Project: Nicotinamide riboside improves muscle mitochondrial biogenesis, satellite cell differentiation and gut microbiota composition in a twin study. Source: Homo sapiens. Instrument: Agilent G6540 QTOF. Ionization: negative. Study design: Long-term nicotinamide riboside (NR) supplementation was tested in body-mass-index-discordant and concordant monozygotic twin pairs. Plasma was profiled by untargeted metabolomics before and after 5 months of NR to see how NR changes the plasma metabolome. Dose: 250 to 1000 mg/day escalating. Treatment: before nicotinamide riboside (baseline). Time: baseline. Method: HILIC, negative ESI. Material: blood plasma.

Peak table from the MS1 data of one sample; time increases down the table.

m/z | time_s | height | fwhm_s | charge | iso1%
548.997 | 84 | 1.2e3 | 11 | - | -
478.999 | 84 | 1.0e3 | 5 | - | -
429.000 | 84 | 9.8e2 | 5 | - | -
659.002 | 84 | 9.5e2 | 37 | - | -
495.001 | 84 | 9.3e2 | 7 | - | -
460.992 | 84 | 8.4e2 | 10 | - | -
388.995 | 84 | 8.4e2 | 9 | - | -
851.008 | 84 | 8.2e2 | 13 | - | -
563.000 | 85 | 1.3e3 | 43 | - | -
342.990 | 85 | 1.1e3 | 8 | - | -
590.999 | 85 | 1.0e3 | 19 | - | -
558.997 | 85 | 1.0e3 | 51 | - | -
608.354 | 85 | 9.9e2 | 5 | - | -
432.996 | 86 | 1.3e3 | 31 | - | -
512.995 | 86 | 1.1e3 | 15 | - | -
370.997 | 86 | 1.0e3 | 9 | - | -
461.000 | 86 | 1.0e3 | 9 | - | -
719.003 | 86 | 9.5e2 | 14 | - | -
292.989 | 86 | 8.8e2 | 14 | - | -
302.990 | 86 | 1.1e3 | 24 | - | -
635.002 | 86 | 1.1e3 | 27 | - | -
689.007 | 86 | 1.0e3 | 6 | - | -
589.003 | 86 | 1.0e3 | 7 | - | -
399.001 | 86 | 1.0e3 | 10 | - | -
455.001 | 86 | 9.8e2 | 8 | - | -
296.993 | 86 | 9.6e2 | 17 | - | -
711.004 | 86 | 8.9e2 | 39 | - | -
508.994 | 86 | 8.8e2 | 6 | - | -
322.997 | 86 | 8.3e2 | 7 | - | -
408.998 | 87 | 1.3e3 | 4 | - | -
430.996 | 87 | 1.2e3 | 17 | - | -
528.998 | 87 | 1.2e3 | 48 | - | -
463.000 | 87 | 1.2e3 | 8 | - | -
518.996 | 87 | 1.0e3 | 51 | - | -
701.005 | 87 | 9.6e2 | 13 | - | -
649.000 | 87 | 9.4e2 | 9 | - | -
187.042 | 87 | 9.3e2 | 4 | - | -
344.991 | 87 | 9.1e2 | 6 | - | -
769.007 | 87 | 9.0e2 | 20 | - | -
464.996 | 87 | 9.0e2 | 8 | - | -
